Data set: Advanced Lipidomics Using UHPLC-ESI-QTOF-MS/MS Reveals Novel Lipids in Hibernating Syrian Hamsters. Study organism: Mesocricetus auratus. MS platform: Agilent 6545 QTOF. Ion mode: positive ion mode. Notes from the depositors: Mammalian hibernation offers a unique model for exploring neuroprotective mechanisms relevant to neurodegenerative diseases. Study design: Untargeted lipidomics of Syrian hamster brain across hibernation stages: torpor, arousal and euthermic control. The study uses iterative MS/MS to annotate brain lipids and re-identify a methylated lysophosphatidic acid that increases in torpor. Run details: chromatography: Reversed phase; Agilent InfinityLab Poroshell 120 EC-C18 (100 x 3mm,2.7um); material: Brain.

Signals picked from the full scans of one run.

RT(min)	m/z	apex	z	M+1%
16.62	432.2803	1.1e3	-	-
16.62	196.1805	3.9e2	-	-
16.62	185.1680	3.6e2	-	-
16.62	493.0249	3.0e2	-	-
16.63	572.4474	5.0e2	-	-
16.63	199.1878	3.6e2	-	-
16.63	356.3326	3.4e2	-	-
16.63	354.9949	3.2e2	-	-
16.65	100.0758	6.4e2	-	-
16.65	327.0014	3.8e2	-	-
16.65	165.9646	2.6e2	-	-
16.66	256.9767	3.2e2	-	-
16.66	325.2270	3.2e2	-	-
16.66	599.4605	2.5e2	-	-
16.68	285.3350	4.8e2	-	-
16.68	428.3747	2.8e2	-	-
16.69	924.0143	3.4e2	-	-
16.69	421.3601	3.1e2	-	-
16.69	503.0063	3.0e2	-	-
16.69	519.0044	3.0e2	-	-
16.69	129.1087	4.6e2	-	-
16.69	629.0003	4.4e2	-	-
16.69	311.0065	3.8e2	-	-
16.71	157.1700	8.4e2	-	-
16.71	242.2840	4.0e2	-	-
16.71	558.4378	3.0e2	-	-
16.73	230.2480	4.9e2	-	-
16.73	370.9908	4.0e2	-	-
16.73	399.3568	3.1e2	-	-
16.76	226.9969	4.0e2	-	-
16.76	202.2168	3.7e2	-	-
16.76	312.3625	3.7e2	-	-
16.76	746.5619	3.2e2	-	-
16.76	152.1065	2.8e2	-	-
16.76	166.1586	3.7e2	-	-
16.76	389.3965	3.6e2	-	-
16.76	272.2588	3.0e2	-	-
16.79	385.1784	4.6e2	-	-
16.79	615.4856	4.4e2	-	-
16.79	244.9545	4.1e2	-	-
16.79	184.1697	1.6e3	-	-
16.79	140.1262	7.0e2	-	-
16.79	401.3476	4.1e2	-	-
16.80	425.3666	5.6e2	-	-
16.80	449.3945	4.4e2	-	-
16.80	377.0146	3.5e2	-	-
16.80	575.0275	3.5e2	-	-
16.80	363.3103	3.2e2	-	-
16.81	366.9957	2.8e2	-	-
16.82	350.3263	4.2e2	-	-
16.82	752.9905	3.5e2	-	-
16.82	515.0069	3.5e2	-	-
16.82	447.3473	3.4e2	-	-
16.85	391.3513	6.9e2	-	-
16.85	285.0298	4.7e2	-	-
16.86	178.1336	4.0e2	-	-
16.86	409.3724	2.9e2	-	-
16.86	588.9863	2.9e2	-	-
16.86	623.0121	2.8e2	-	-
16.88	388.3171	5.8e2	-	-
16.88	595.5848	3.2e2	-	-
16.89	171.1567	8.8e2	-	-
16.89	435.2641	3.9e2	-	-
16.89	355.3679	3.7e2	-	-
16.89	364.3412	3.5e2	-	-
16.89	924.0154	3.0e2	-	-
16.89	685.4346	3.0e2	-	-
16.92	239.0216	5.3e2	-	-
16.92	429.3772	4.4e2	-	-
16.92	185.1690	3.8e2	-	-
16.92	143.1253	3.6e2	-	-
16.92	608.3854	3.4e2	-	-
16.92	325.2276	3.4e2	-	-
16.92	493.0247	3.3e2	-	-
16.92	623.6183	3.3e2	-	-
16.92	421.3612	4.7e2	-	-
16.93	929.7930	1.6e3	1	46
16.93	456.2847	4.7e2	-	-
16.95	913.8189	1.2e3	1	66
16.95	665.4601	4.6e2	-	-
16.95	784.9806	3.8e2	-	-
16.95	311.0062	3.2e2	-	-
16.96	395.3554	3.3e2	-	-
16.96	405.3682	5.1e2	-	-
16.96	242.2838	4.5e2	-	-
16.96	399.3560	2.9e2	-	-
16.96	428.3748	2.9e2	-	-
16.98	601.4737	3.8e2	-	-
16.98	313.0240	3.6e2	-	-
16.99	169.1700	6.6e2	-	-
16.99	585.4773	2.8e2	-	-
17.00	150.1123	4.3e2	-	-
17.00	400.3440	3.5e2	-	-
17.01	423.3368	3.7e2	-	-
17.01	377.0140	3.4e2	-	-
17.01	194.1188	2.6e2	-	-
17.04	128.1253	4.8e2	-	-
17.04	443.3468	3.7e2	-	-
17.04	522.5974	3.6e2	-	-
17.04	515.0074	2.8e2	-	-
17.04	243.9780	2.7e2	-	-
17.04	294.2069	2.7e2	-	-
17.07	339.0014	5.2e2	-	-
17.07	975.9083	3.9e2	-	-
17.07	628.9996	3.5e2	-	-
17.07	271.9724	3.0e2	-	-
17.10	241.0395	1.1e3	-	-
17.10	660.9894	4.1e2	-	-
17.10	152.1069	4.1e2	-	-
17.10	242.0066	3.8e2	-	-
17.10	395.3560	3.5e2	-	-
17.11	285.3348	4.0e2	-	-
17.11	672.5244	3.5e2	-	-
17.11	493.0257	3.4e2	-	-
17.11	533.4432	3.1e2	-	-
17.11	465.3864	3.1e2	-	-
17.11	519.0041	2.6e2	-	-
17.13	363.3102	4.5e2	-	-
17.13	129.1086	3.2e2	-	-
17.13	210.1958	3.0e2	-	-
17.14	447.3473	3.7e2	-	-
17.14	227.0003	4.8e2	-	-
17.14	285.0297	4.5e2	-	-
17.14	244.9537	3.7e2	-	-
17.14	648.4615	3.2e2	-	-
17.14	696.6489	3.0e2	-	-
17.14	588.9847	3.0e2	-	-
17.16	419.3147	3.8e2	-	-
17.18	172.1148	4.9e2	-	-
17.18	449.3943	3.8e2	-	-
17.18	607.0176	3.7e2	-	-
17.18	924.0131	3.6e2	-	-
17.18	654.9931	3.6e2	-	-
17.18	178.1332	3.5e2	-	-
17.18	595.5874	3.1e2	-	-
17.19	392.2879	4.8e2	-	-
17.20	202.2167	3.8e2	-	-
17.20	409.0032	2.8e2	-	-
17.20	196.1810	4.0e2	-	-
17.20	243.9780	2.9e2	-	-
17.23	356.3337	3.1e2	-	-
17.24	445.3812	4.8e2	-	-
17.24	169.9670	4.2e2	-	-
17.24	285.3341	3.5e2	-	-
17.24	429.3742	3.0e2	-	-
17.25	242.2828	4.4e2	-	-
17.25	509.0197	2.9e2	-	-
17.25	389.3963	2.3e2	-	-
17.26	964.9094	5.0e2	-	-
17.26	585.4776	3.5e2	-	-
17.26	452.9930	3.0e2	-	-
17.27	450.3423	3.6e2	-	-
17.27	922.8761	2.8e2	-	-
17.29	447.3459	4.5e2	-	-
17.29	152.1062	4.2e2	-	-
17.29	615.4864	3.6e2	-	-
17.29	392.9914	2.6e2	-	-
17.30	963.9055	7.6e2	-	-
17.30	623.6175	4.1e2	-	-
17.30	294.2056	3.9e2	-	-
17.30	443.3457	4.8e2	-	-
17.30	327.3817	4.3e2	-	-
17.30	400.3422	4.1e2	-	-
17.30	185.1673	3.6e2	-	-
17.30	210.1964	3.4e2	-	-
17.32	377.0149	3.6e2	-	-
17.33	118.1227	5.4e2	-	-
17.33	385.1782	5.4e2	-	-
17.33	591.0227	4.1e2	-	-
17.33	150.1118	4.0e2	-	-
17.33	169.1327	3.8e2	-	-
17.33	230.2475	3.2e2	-	-
17.33	585.4771	3.1e2	-	-
17.34	405.0096	6.0e2	-	-
17.36	456.2854	4.6e2	-	-
17.36	311.0042	3.8e2	-	-
17.36	226.9956	3.8e2	-	-
17.36	393.0077	3.1e2	-	-
17.36	676.9843	2.9e2	-	-
17.37	641.5905	4.9e2	-	-
17.37	696.6489	3.5e2	-	-
17.37	575.0265	3.2e2	-	-
17.39	453.3988	4.5e2	-	-
17.39	732.5466	3.2e2	-	-
17.39	605.4543	3.1e2	-	-
17.40	244.9542	4.5e2	-	-
17.40	445.3836	3.4e2	-	-
17.40	465.3875	3.2e2	-	-
17.40	131.1626	6.0e2	-	-
17.40	216.9591	5.3e2	-	-
17.40	435.2655	4.5e2	-	-
17.40	267.0172	4.0e2	-	-
17.42	333.3343	5.6e2	-	-
17.42	401.3469	4.3e2	-	-
17.42	169.9659	3.8e2	-	-
17.42	243.9778	3.6e2	-	-
17.42	595.5850	2.8e2	-	-
17.43	230.2479	3.5e2	-	-
17.44	399.3574	2.5e2	-	-
17.46	439.3820	7.6e2	-	-
17.46	226.9882	4.1e2	-	-
17.46	398.2322	3.5e2	-	-
17.46	924.0146	3.2e2	-	-
17.46	150.1122	3.3e2	-	-
17.47	350.3261	3.7e2	-	-
17.48	151.0962	5.3e2	-	-
17.49	377.3288	6.2e2	-	-
17.49	363.3103	4.3e2	-	-
17.49	216.9595	4.3e2	-	-
17.49	588.9832	3.3e2	-	-
17.52	285.0297	5.1e2	-	-
17.52	311.0063	3.2e2	-	-
17.52	435.2656	4.3e2	-	-
17.52	784.9794	3.8e2	-	-
17.53	453.3979	4.4e2	-	-
17.53	672.5254	3.5e2	-	-
17.53	312.3619	3.4e2	-	-
17.54	100.1123	5.5e2	-	-
17.54	924.0123	3.5e2	-	-
17.54	298.3466	2.9e2	-	-
17.55	389.3957	4.3e2	-	-
17.55	185.1699	4.0e2	-	-
17.55	393.0077	3.3e2	-	-
17.58	589.5297	3.3e2	-	-
17.58	242.0063	4.5e2	-	-
17.58	399.0228	3.7e2	-	-
17.58	421.3601	3.4e2	-	-
17.59	256.9984	8.5e2	-	-
17.59	243.9775	3.8e2	-	-
17.61	370.9911	5.0e2	-	-
17.61	152.1066	4.0e2	-	-
17.61	313.0244	3.9e2	-	-
17.61	605.4547	3.3e2	-	-
17.61	575.0276	2.5e2	-	-
17.61	159.0001	5.9e2	-	-
17.61	357.1470	5.6e2	-	-
17.61	445.3810	3.9e2	-	-
17.61	452.9932	3.8e2	-	-
17.61	449.3955	3.8e2	-	-
17.61	601.4745	3.4e2	-	-
17.62	519.0018	4.1e2	-	-
17.62	428.3738	3.8e2	-	-
17.63	541.4504	5.4e2	-	-
17.63	244.9538	3.9e2	-	-
17.63	429.3768	3.7e2	-	-
17.63	648.4615	3.6e2	-	-
17.63	595.5861	3.0e2	-	-
17.65	294.2062	3.3e2	-	-
17.66	100.0757	5.3e2	-	-
17.66	190.1254	4.6e2	-	-
17.66	372.3207	3.3e2	-	-
17.66	202.2164	3.2e2	-	-
17.67	164.9210	5.5e2	-	-
17.67	238.0931	4.5e2	-	-
17.67	591.0224	4.3e2	-	-
17.67	522.5970	3.4e2	-	-
17.67	409.0045	2.9e2	-	-
17.70	107.9664	4.3e2	-	-
17.70	169.1334	4.1e2	-	-
17.70	239.0217	4.0e2	-	-
17.70	178.1338	3.9e2	-	-
17.70	605.4545	3.5e2	-	-
17.70	196.1798	3.4e2	-	-
17.70	659.5125	3.2e2	-	-
17.70	256.9763	3.0e2	-	-
17.71	578.9864	5.2e2	-	-
17.73	157.1399	4.1e2	-	-
17.74	143.1250	4.5e2	-	-
17.74	549.5065	3.9e2	-	-
17.74	400.3425	3.3e2	-	-
17.75	350.3268	4.8e2	-	-
17.75	479.4052	3.5e2	-	-
17.78	182.1649	5.0e2	-	-
17.78	425.3663	4.5e2	-	-
17.78	445.3818	3.7e2	-	-
17.78	366.9955	3.3e2	-	-
17.78	764.5733	4.1e2	-	-
17.78	607.0185	4.0e2	-	-
17.78	285.0294	3.7e2	-	-
17.79	118.1226	4.6e2	-	-
17.79	429.3762	4.6e2	-	-
17.79	234.1853	4.3e2	-	-
17.79	395.3554	4.3e2	-	-
17.79	421.3622	4.1e2	-	-
17.79	443.3451	3.6e2	-	-
17.79	589.5287	3.6e2	-	-
17.79	672.5258	3.5e2	-	-
17.79	363.3103	3.3e2	-	-
17.79	608.3849	3.0e2	-	-
17.80	480.9881	5.2e2	-	-
17.80	267.0160	3.8e2	-	-
17.82	423.3360	4.1e2	-	-
17.82	327.3815	4.0e2	-	-
17.82	615.4869	3.6e2	-	-
17.82	493.0249	3.4e2	-	-
17.82	242.2837	4.2e2	-	-
17.82	457.3207	4.1e2	-	-
17.82	356.3330	2.8e2	-	-
17.83	665.4592	5.0e2	-	-
17.83	377.3331	4.7e2	-	-
17.85	327.0017	4.5e2	-	-
17.85	590.4633	3.8e2	-	-
17.85	129.1090	3.6e2	-	-
17.85	623.6169	2.8e2	-	-
17.86	312.3616	4.2e2	-	-
17.86	140.1431	3.5e2	-	-
17.86	243.9778	3.4e2	-	-
17.86	924.0158	2.8e2	-	-
17.86	881.5639	4.5e2	-	-
17.86	271.9727	3.9e2	-	-
17.89	977.9213	4.7e2	1	88
17.90	226.9886	4.8e2	-	-
17.90	686.9826	3.9e2	-	-
17.90	509.0191	3.5e2	-	-
17.90	585.4767	2.9e2	-	-
17.92	131.1622	6.2e2	-	-
17.92	688.5201	4.3e2	-	-
17.92	541.4510	4.1e2	-	-
17.92	409.3207	3.5e2	-	-
17.92	370.3866	2.8e2	-	-
17.92	295.0114	1.0e3	-	-
17.92	392.2872	4.3e2	-	-
17.92	591.0229	3.9e2	-	-
17.92	784.9804	3.2e2	-	-
17.92	300.9881	2.9e2	-	-
17.93	184.9792	4.4e2	-	-
17.93	393.0074	3.2e2	-	-
17.95	546.9970	9.2e2	-	-
17.95	768.9862	4.9e2	-	-
17.95	392.9905	4.6e2	-	-
17.95	313.0245	4.1e2	-	-
17.95	377.0155	3.8e2	-	-
17.96	186.9952	1.2e3	-	-
17.96	531.0022	1.2e3	-	-
17.96	515.0091	6.6e2	-	-
17.96	433.0049	6.2e2	-	-
17.96	670.9883	5.6e2	-	-
17.96	556.9968	4.9e2	-	-
17.96	178.1340	4.8e2	-	-
17.96	588.9860	4.8e2	-	-
17.96	503.0073	3.4e2	-	-
17.96	575.0285	3.0e2	-	-
17.96	448.9995	1.1e3	-	-
17.96	164.1286	8.2e2	-	-
17.96	654.9939	8.2e2	-	-
17.96	572.9910	7.0e2	-	-
17.96	351.0012	4.9e2	-	-
17.96	639.0011	3.3e2	-	-
17.99	228.9835	1.1e3	-	-
17.99	104.1073	6.9e2	-	-
17.99	242.9767	6.1e2	-	-
18.00	188.9689	6.8e2	-	-
18.02	103.9558	7.1e2	-	-
18.02	846.6237	6.8e2	-	-
18.02	818.5914	1.2e3	1	47
18.02	844.6075	8.4e2	1	53
18.02	206.9100	6.1e2	-	-
18.03	203.2229	4.7e2	-	-
18.03	105.9541	3.8e2	-	-
18.05	108.9043	1.2e3	-	-
18.05	248.8975	6.5e2	-	-
18.05	215.2232	6.0e2	-	-
18.06	106.9048	1.4e3	-	-
18.06	232.9315	4.5e2	-	-
18.09	184.0730	8.5e2	-	-
18.10	227.2232	5.4e2	-	-
18.12	238.0934	3.2e2	-	-
18.15	164.9260	5.3e2	-	-
18.15	124.1121	5.3e2	-	-
18.15	132.1024	4.2e2	-	-
18.17	399.3159	4.4e2	-	-
18.19	760.5869	4.7e2	-	-
18.21	294.2061	4.3e2	-	-
18.21	176.1391	3.0e2	-	-
18.23	138.1275	3.8e2	-	-
18.24	721.5073	2.9e2	-	-
18.25	110.0714	3.5e2	-	-
18.28	122.0543	4.9e2	-	-
18.28	228.9004	2.7e2	-	-
18.31	206.9149	3.8e2	-	-
18.32	208.1329	3.2e2	-	-
18.34	230.9566	5.1e2	-	-
18.37	188.9685	4.7e2	-	-
18.37	135.0441	3.5e2	-	-
18.37	520.3326	3.0e2	-	-
18.38	157.1700	3.1e2	-	-
18.44	100.1125	4.1e2	-	-
18.44	316.2342	3.4e2	-	-
18.45	252.1225	3.8e2	-	-
18.45	258.1809	3.6e2	-	-
18.47	138.1275	4.1e2	-	-
18.49	112.0951	3.3e2	-	-
18.51	156.0763	4.0e2	-	-
18.51	182.1648	3.9e2	-	-
18.54	148.9538	4.8e2	-	-
18.54	198.1842	3.6e2	-	-
18.55	149.0993	4.6e2	-	-
18.57	286.2309	3.2e2	-	-
18.60	324.2274	3.1e2	-	-
18.62	558.4217	3.6e2	-	-
